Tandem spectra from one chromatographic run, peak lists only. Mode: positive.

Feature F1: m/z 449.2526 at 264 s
449.253,100
447.283,25
447.243,44
431.247,24
383.219,22
335.199,45
175.115,20
160.091,21
159.050,20
95.086,20

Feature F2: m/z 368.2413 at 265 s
366.274,84
351.249,77
349.212,65
335.223,100
265.138,67
227.129,62
207.171,67
202.079,69
199.125,67
151.117,60

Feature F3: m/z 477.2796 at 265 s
477.283,100
475.268,86
460.291,21
459.270,23
361.210,22
301.219,31
239.149,21
125.101,23
119.087,34
111.085,29

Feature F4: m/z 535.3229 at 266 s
535.328,100
533.310,63
532.327,20
351.214,20
309.175,25
271.165,19
167.078,21
155.113,19
99.047,21
95.047,19

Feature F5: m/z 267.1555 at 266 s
249.259,38
249.152,34
249.111,63
237.178,53
213.174,100
209.111,65
181.124,22
147.122,59
106.072,45

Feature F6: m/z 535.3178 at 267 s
533.307,100
533.253,78
501.293,49
477.285,40
435.269,49
422.258,40
419.259,44
309.162,39
206.123,43
99.044,56

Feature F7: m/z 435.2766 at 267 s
433.260,97
419.271,17
380.107,18
346.176,19
263.132,24
256.228,22
255.232,100
237.221,29
219.212,21
111.080,28

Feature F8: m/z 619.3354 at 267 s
619.331,100
617.386,7
617.341,8
540.007,5
519.288,5
477.995,7
458.302,6
457.277,27
256.234,5
253.167,5

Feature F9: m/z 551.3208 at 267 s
551.321,100
549.374,47
549.306,55
548.278,23
515.310,22
359.149,23
335.173,32
223.090,21
151.978,21
142.067,28

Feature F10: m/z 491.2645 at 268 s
491.261,100
489.308,33
489.253,49
471.332,33
319.182,28
251.142,33
233.153,30
189.113,37
182.098,27
179.115,28

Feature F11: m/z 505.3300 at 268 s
505.323,100
503.335,37
503.272,37
469.308,32
419.255,21
391.203,23
263.119,17
253.159,20
189.101,24
178.056,19

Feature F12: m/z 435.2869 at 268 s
433.255,68
256.232,19
255.230,100
243.160,17
237.218,41
233.124,14
219.206,21
171.142,15
165.096,15
118.060,17

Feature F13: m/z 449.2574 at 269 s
447.276,96
447.229,100
431.278,53
430.348,57
351.219,51
325.101,48
211.138,48
209.113,70
165.090,55
156.071,49

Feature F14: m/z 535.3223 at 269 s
533.306,100
517.318,62
501.309,37
378.230,28
335.183,27
316.206,22
251.120,29
184.074,24
93.065,23
92.056,26

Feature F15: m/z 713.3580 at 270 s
711.392,16
441.127,20
423.119,22
405.093,18
351.211,14
273.248,14
261.058,100
255.239,18
243.047,18
135.030,24

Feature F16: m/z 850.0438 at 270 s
850.038,31
808.999,19
807.994,100
676.017,19
675.983,18
563.983,14
228.906,12
157.108,10
138.100,10
135.079,9

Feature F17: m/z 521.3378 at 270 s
521.344,100
519.328,36
519.294,23
505.293,8
505.213,7
485.311,7
333.259,7
311.160,7
207.102,8
91.058,7

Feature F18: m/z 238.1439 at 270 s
238.142,100
219.137,18
178.124,23
167.012,24
163.072,33
163.045,23
161.094,23
123.111,26
117.091,21
85.101,18

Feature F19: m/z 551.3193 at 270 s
551.323,100
549.371,30
549.315,44
322.974,16
281.137,13
265.159,15
189.170,12
167.109,13
155.003,12
107.049,14

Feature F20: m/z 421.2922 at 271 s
421.291,100
419.272,22
419.242,16
403.271,6
385.263,4
383.221,4
277.174,3
265.105,4
202.117,4
197.145,4

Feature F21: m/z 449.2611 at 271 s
449.261,100
433.271,21
431.249,13
430.259,18
429.246,23
324.189,13
259.159,14
245.137,49
227.132,23
205.125,13

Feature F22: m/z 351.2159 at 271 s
351.212,100
349.201,28
331.198,7
292.125,6
278.123,9
250.103,7
247.080,6
237.128,7
224.136,7
180.115,7

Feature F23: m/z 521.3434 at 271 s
521.340,100
519.326,65
518.295,11
502.300,16
485.322,21
307.148,12
251.166,15
251.085,13
221.119,12
111.119,13

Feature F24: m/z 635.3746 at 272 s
635.377,100
633.384,44
633.328,40
475.269,37
453.254,30
452.270,34
349.198,36
337.232,31
221.156,37
184.069,30

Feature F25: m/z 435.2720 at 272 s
435.270,100
433.259,12
433.206,4
281.133,2
279.125,3
205.119,3
199.110,2
177.133,3
173.091,2
136.088,3

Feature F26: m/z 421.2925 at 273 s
421.292,100
419.277,13
419.236,19
403.282,10
401.252,4
329.214,4
306.175,4
302.177,4
273.170,4
97.072,4

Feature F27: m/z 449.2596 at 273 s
449.255,100
447.261,12
447.225,15
432.237,7
349.202,7
347.180,14
289.179,7
245.133,20
235.098,9
139.051,10

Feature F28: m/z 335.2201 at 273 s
335.218,68
333.197,69
319.197,41
317.207,45
309.235,41
290.211,100
267.084,61
206.163,34
149.026,45
139.112,36

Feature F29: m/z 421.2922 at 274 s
421.295,100
419.278,25
419.235,11
403.271,14
263.159,6
253.083,6
240.229,26
235.137,8
219.127,9
167.080,6

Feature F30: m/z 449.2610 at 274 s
449.257,100
447.263,24
447.225,15
385.200,11
267.162,14
250.155,10
245.141,12
209.148,11
139.052,9
123.047,10

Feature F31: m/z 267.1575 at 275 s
267.155,100
251.091,12
249.140,14
231.216,15
231.129,12
193.116,12
123.077,12
121.106,14
101.065,15
99.085,13

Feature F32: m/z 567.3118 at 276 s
567.316,100
565.368,84
565.283,42
564.366,52
351.180,34
252.125,23
251.124,35
240.228,32
167.068,30
155.111,23

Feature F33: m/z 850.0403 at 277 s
850.046,34
809.029,16
808.010,74
366.277,33
365.280,94
344.305,25
343.299,76
302.278,13
241.235,32
240.230,100

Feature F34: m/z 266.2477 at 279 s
266.244,100
264.225,16
251.192,9
249.151,12
248.257,12
248.229,16
247.235,10
246.225,10
165.120,10
155.043,9

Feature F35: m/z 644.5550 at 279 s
366.278,9
344.299,43
343.299,86
279.186,8
241.242,8
240.233,100
219.150,9
141.095,13
127.070,11
109.115,8

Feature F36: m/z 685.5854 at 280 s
685.581,14
344.304,16
343.302,43
318.188,13
255.176,12
240.234,100
203.143,12
200.113,11
184.077,11
131.047,13

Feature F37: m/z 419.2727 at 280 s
419.272,100
417.260,32
399.266,8
316.128,6
233.105,7
211.092,13
181.047,10
163.073,6
161.098,6
109.103,7

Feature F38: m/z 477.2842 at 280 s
475.289,63
475.258,100
363.161,34
338.133,31
269.152,29
249.104,29
235.145,43
222.099,30
161.098,32
107.085,34

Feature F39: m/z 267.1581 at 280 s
267.156,100
265.229,8
265.185,8
223.114,11
184.069,7
165.125,8
149.107,7
131.003,13
125.097,9
113.056,11

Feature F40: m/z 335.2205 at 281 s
335.219,100
333.145,6
317.202,5
317.059,4
311.181,5
298.185,5
247.122,4
206.088,4
189.112,5
115.074,4

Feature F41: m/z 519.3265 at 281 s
519.321,100
517.320,17
517.291,22
503.268,9
501.298,15
463.351,9
331.204,9
245.087,9
231.112,9
199.100,9

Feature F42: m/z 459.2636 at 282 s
457.242,96
443.228,83
425.319,78
361.280,70
318.180,70
299.125,63
243.176,100
142.126,67
107.086,78
96.087,81

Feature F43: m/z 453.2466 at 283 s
453.251,100
451.271,53
451.228,38
435.314,23
433.262,14
419.247,14
415.263,15
219.054,14
209.135,16
135.118,33

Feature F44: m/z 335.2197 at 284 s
335.219,100
333.277,4
333.208,7
297.198,3
275.160,2
235.132,3
227.059,3
218.203,2
201.164,3
167.069,3

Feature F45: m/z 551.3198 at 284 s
551.315,100
549.362,42
549.322,41
548.361,15
349.197,15
339.176,15
337.248,15
336.188,19
335.183,16
251.128,40

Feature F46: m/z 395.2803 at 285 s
393.248,100
379.247,40
375.241,24
247.095,21
227.171,24
183.139,24
179.102,23
177.092,21
149.136,27
121.040,44

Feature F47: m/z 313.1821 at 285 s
313.184,100
311.151,8
301.114,8
299.153,9
295.231,12
293.221,10
183.101,11
167.148,12
149.062,16
126.105,11

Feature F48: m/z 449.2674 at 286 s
449.270,100
447.289,61
447.256,48
431.250,47
414.296,45
291.183,28
209.112,30
171.107,27
149.096,29
107.047,26

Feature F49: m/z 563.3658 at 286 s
563.371,100
561.331,38
371.149,14
251.145,14
228.135,12
227.131,13
217.151,11
195.097,16
167.107,13
165.091,12

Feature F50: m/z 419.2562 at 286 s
417.263,60
417.228,100
377.140,54
348.167,42
319.292,40
269.140,41
217.152,46
167.068,58
129.053,42
105.075,45

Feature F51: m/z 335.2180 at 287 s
335.215,100
333.195,25
295.168,22
290.185,15
267.139,20
217.115,18
204.093,18
173.133,26
165.067,18
151.078,15

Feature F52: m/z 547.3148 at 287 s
545.316,68
545.259,83
511.289,63
401.206,63
387.197,100
359.222,59
359.201,78
245.160,66
245.134,94
153.104,58

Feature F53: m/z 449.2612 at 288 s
449.262,100
447.276,3
432.252,4
431.254,28
351.220,3
171.102,5
121.040,3
109.103,4
107.088,3
93.069,5

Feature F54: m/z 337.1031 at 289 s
337.100,100
335.232,24
335.186,20
309.166,10
293.200,10
277.195,10
275.166,10
213.176,11
165.175,10
139.114,8

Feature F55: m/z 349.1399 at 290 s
349.144,47
347.253,46
347.188,100
291.242,44
249.154,43
201.063,64
184.100,58
164.125,46
161.096,54
108.091,83

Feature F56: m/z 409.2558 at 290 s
409.259,100
407.237,41
309.170,29
245.181,21
207.150,27
193.161,24
188.074,19
167.089,21
165.091,24
95.089,23

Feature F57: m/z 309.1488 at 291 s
309.153,100
307.152,23
274.190,24
247.130,22
233.091,21
173.112,24
171.115,18
161.062,29
147.053,18
89.021,17

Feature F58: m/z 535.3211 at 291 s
535.318,100
533.315,70
533.266,28
393.229,28
387.237,25
369.234,22
294.252,23
237.220,19
227.126,23
161.089,23

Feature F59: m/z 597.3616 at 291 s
597.355,100
595.355,36
595.319,53
594.323,26
371.213,22
295.250,30
294.241,41
272.255,50
267.117,23
140.075,20

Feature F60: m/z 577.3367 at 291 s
577.344,89
575.318,100
559.308,26
543.332,30
521.303,25
421.255,39
294.245,43
293.198,26
281.292,29
213.115,33

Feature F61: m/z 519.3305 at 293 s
517.338,87
517.303,100
517.239,50
501.326,61
462.299,26
357.196,28
305.188,26
283.165,30
191.102,22
155.108,24

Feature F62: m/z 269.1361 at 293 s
269.135,100
267.157,13
252.139,8
250.156,9
235.208,8
204.182,9
176.111,9
167.115,8
162.113,8
153.085,10

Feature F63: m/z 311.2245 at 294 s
309.190,15
309.119,15
293.216,56
275.196,100
224.140,14
189.112,28
181.163,20
171.108,15
121.100,16
109.094,14

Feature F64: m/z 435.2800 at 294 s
435.281,81
433.260,45
433.152,100
419.115,11
418.135,11
404.102,21
403.102,53
335.185,13
235.152,10
139.050,11

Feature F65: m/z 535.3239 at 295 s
535.330,100
533.371,25
533.304,75
515.296,26
419.235,24
327.226,21
316.288,23
249.149,20
185.085,23
184.075,31

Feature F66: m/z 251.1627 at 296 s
243.818,19
243.113,41
234.150,38
233.170,46
229.049,26
203.076,27
177.129,38
159.119,34
107.088,43
99.045,100

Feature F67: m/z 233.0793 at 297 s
233.082,100
215.182,14
209.972,16
157.109,13
148.117,6
97.064,16

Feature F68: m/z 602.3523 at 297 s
383.221,55
319.196,45
316.282,100
295.186,43
280.270,51
245.136,57
227.137,65
143.105,69
127.076,47
99.044,54

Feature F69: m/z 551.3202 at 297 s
551.315,100
549.369,55
549.313,84
549.252,33
265.140,26
243.172,26
239.134,38
233.128,32
195.147,33
147.114,28

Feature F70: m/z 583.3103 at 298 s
583.317,100
581.335,22
580.360,14
423.224,13
396.204,7
395.214,14
301.149,7
241.176,10
207.147,7
167.107,12

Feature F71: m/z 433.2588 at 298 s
433.260,100
431.265,17
431.243,13
291.159,11
289.142,16
213.129,10
207.138,12
197.135,17
193.130,10
107.087,8

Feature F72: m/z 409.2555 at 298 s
409.257,100
407.238,29
401.216,18
392.289,17
269.151,19
265.196,21
265.137,32
223.177,19
210.165,18
111.046,16

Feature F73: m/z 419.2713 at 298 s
417.270,100
417.217,28
401.263,32
399.277,25
259.081,21
233.063,22
225.088,21
162.072,21
159.073,32
139.053,23

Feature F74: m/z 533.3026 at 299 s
533.309,100
531.378,62
531.304,24
433.225,17
417.260,24
335.184,37
279.132,18
251.121,19
141.092,17
125.101,18

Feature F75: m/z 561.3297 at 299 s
561.337,100
559.326,34
558.387,23
543.313,37
525.305,36
387.238,58
373.229,27
245.127,27
227.130,56
213.113,21

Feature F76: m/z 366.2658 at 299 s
349.254,20
348.252,100
212.115,24
179.148,19
161.094,20
156.063,30
133.100,19
120.066,19
110.060,21
98.068,21

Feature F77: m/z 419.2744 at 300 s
419.279,100
417.256,22
385.218,11
383.257,12
277.130,12
249.104,19
244.122,12
227.120,11
176.110,15
149.134,12

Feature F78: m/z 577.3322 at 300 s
577.337,100
575.315,81
574.304,18
559.305,19
463.258,18
365.177,15
291.155,18
289.114,21
224.120,15
145.033,20

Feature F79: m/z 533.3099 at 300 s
531.382,75
531.295,100
530.328,53
518.314,62
417.227,52
265.140,61
211.133,76
209.145,53
194.119,55
164.053,54

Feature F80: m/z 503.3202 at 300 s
501.291,100
485.294,43
485.253,40
338.291,40
227.170,42
217.178,41
211.091,47
205.176,42
187.115,49
143.106,49

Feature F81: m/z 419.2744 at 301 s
419.270,100
417.225,34
401.275,17
401.252,11
400.295,12
399.297,13
377.233,12
186.112,11
149.020,12
109.062,12

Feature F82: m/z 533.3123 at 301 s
531.359,100
531.287,69
531.246,36
518.335,31
515.312,31
481.309,33
477.315,30
433.229,29
348.288,36
185.113,32

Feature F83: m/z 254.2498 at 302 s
237.226,72
237.189,59
236.235,100
225.231,45
208.124,44
137.138,42
108.086,50
99.077,32
97.109,45
81.072,78

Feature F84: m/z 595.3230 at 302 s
595.323,100
593.330,77
575.280,20
521.264,17
387.236,17
369.246,22
333.164,24
303.079,19
219.116,19
191.109,23

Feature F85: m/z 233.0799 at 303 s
187.142,100

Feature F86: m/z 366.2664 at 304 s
349.259,17
348.252,100
270.158,17
210.112,24
175.113,24
156.080,40
148.063,18
110.069,23
107.088,21
102.059,19

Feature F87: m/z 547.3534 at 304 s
545.347,49
545.280,23
530.344,21
529.348,39
511.326,24
388.241,20
387.238,100
369.233,33
279.154,21
189.113,40

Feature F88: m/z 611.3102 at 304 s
611.305,100
609.389,6
609.320,9
593.372,4
437.217,4
423.195,14
379.253,4
375.223,4
355.243,4
95.050,4

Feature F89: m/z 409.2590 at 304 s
409.257,99
407.246,100
275.177,18
257.049,17
214.249,21
200.101,17
187.148,19
134.063,17
121.044,23
93.067,18

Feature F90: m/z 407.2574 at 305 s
405.212,95
389.245,100
308.169,42
173.145,42
139.065,35
127.109,50
121.051,59
121.035,53
109.099,34
97.057,33

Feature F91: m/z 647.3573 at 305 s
645.412,77
645.360,96
576.433,66
445.297,63
441.240,67
418.162,85
335.228,73
320.219,67
227.147,100
183.155,94

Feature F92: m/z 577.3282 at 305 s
575.363,100
575.306,78
575.262,45
574.285,40
557.341,36
387.237,36
361.202,42
333.187,38
245.148,39
239.124,36

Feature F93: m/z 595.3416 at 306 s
595.340,100
593.329,87
593.290,30
521.275,23
479.275,19
265.141,21
251.094,23
245.149,20
195.100,26
107.050,20

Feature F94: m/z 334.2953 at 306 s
315.205,77
314.293,73
311.182,66
234.190,58
230.161,69
229.115,71
198.946,71
191.075,76
159.113,100
110.113,88

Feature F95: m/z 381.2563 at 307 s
381.255,100
379.254,11
334.206,6
286.173,5
283.166,6
227.115,5
201.051,5
167.075,6
156.076,6
105.075,6

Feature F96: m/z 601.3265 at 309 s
599.339,40
598.323,100
585.368,16
584.295,18
583.298,21
565.289,15
425.220,16
415.211,15
335.223,15
227.125,41

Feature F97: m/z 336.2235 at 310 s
336.225,100
303.120,42
291.199,47
232.171,50
216.140,48
193.778,41
179.110,51
176.064,47
175.147,44
99.083,52

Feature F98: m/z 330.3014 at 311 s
330.297,57
312.295,64
295.309,35
294.279,100
277.219,55
265.277,37
241.144,35
228.232,41
176.109,34
161.138,34

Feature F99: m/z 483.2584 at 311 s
483.254,100
295.191,8
293.211,9
269.171,7
265.159,8
259.164,8
211.102,7
201.167,13
169.100,8
107.085,8

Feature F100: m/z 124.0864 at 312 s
124.087,100
107.087,17

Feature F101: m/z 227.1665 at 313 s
227.163,71
210.157,64
209.167,100
209.146,59
191.141,44
151.109,32
149.138,36
128.086,40
123.076,36
86.067,58

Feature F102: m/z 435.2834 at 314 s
435.286,100
417.271,26
416.214,19
367.154,17
253.119,14
177.052,15
165.133,14
153.092,15
119.085,25
107.084,17

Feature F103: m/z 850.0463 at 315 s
850.048,45
809.008,18
808.001,100
675.977,12
543.962,8
320.922,5
299.927,5
268.263,6
246.923,5
236.961,5

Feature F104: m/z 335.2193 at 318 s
335.219,100
317.268,2
280.227,2
277.211,2
212.130,2
208.141,2
196.065,2
165.131,2
159.116,2
95.089,2

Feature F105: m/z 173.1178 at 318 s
173.120,100
155.108,24
111.089,5
109.100,26

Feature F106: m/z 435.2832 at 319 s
435.281,100
433.259,18
433.220,13
418.274,16
398.191,15
347.223,14
342.141,19
232.124,15
207.179,13
125.099,22

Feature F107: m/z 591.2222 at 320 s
589.400,73
589.292,65
327.162,100
247.057,70
205.051,76
189.128,85
176.082,76
143.103,64
137.060,94
111.080,77

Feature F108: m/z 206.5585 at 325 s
197.010,48
195.045,15
195.016,14
194.976,11
189.165,16
179.000,21
149.100,14
105.033,100
95.083,14
77.038,16

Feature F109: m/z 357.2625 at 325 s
357.258,100
339.249,52
292.190,61
284.186,52
241.223,58
224.207,53
187.111,81
121.099,66
111.112,70
97.103,73

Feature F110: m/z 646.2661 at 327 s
337.105,25
333.154,6
332.150,21
316.126,13
315.123,72
150.063,9
149.060,100

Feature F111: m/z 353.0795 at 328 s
353.077,100
351.232,47
294.184,18
259.219,24
249.107,19
192.113,19
170.122,19
163.114,20
119.084,21
105.035,29

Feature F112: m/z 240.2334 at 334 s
240.230,100
223.208,37
221.194,30
205.118,21
177.129,24
105.029,24
97.065,27
95.087,26
93.070,31
85.097,21

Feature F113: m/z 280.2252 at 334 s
280.225,100
264.268,12
263.234,9
261.221,10
220.218,8
203.176,18
175.147,8
173.130,15
137.096,10
135.119,8

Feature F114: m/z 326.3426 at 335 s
326.344,100
309.239,12
307.157,9
263.207,10
249.191,7
223.132,6
217.161,8
210.126,8
117.060,8
99.079,6

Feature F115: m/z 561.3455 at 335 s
559.331,100
543.358,31
527.347,28
451.316,26
451.253,29
389.243,31
335.195,26
187.156,32
183.101,40
161.126,26

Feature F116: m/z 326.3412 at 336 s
326.340,100
293.216,4
241.086,5
237.160,5
235.202,4
235.130,4
194.124,4
165.094,4
125.093,6
93.073,6

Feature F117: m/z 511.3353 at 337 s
511.338,100
509.321,37
495.369,40
491.383,39
282.288,38
211.137,40
171.134,35
167.105,46
153.097,40
112.087,35

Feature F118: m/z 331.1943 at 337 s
331.191,100
315.235,35
314.302,41
296.300,32
274.213,30
270.272,27
268.266,30
266.284,25
149.060,98
139.036,28

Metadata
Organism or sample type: Homo sapiens
MS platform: maXis
Preparation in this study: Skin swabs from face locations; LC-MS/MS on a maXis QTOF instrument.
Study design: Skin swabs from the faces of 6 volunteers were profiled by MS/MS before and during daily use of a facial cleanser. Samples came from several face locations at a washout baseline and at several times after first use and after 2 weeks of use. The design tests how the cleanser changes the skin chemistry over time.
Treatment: Colgate facial cleanser
Material: facial skin swab
Time: day 1, 0 hours after first use
Project: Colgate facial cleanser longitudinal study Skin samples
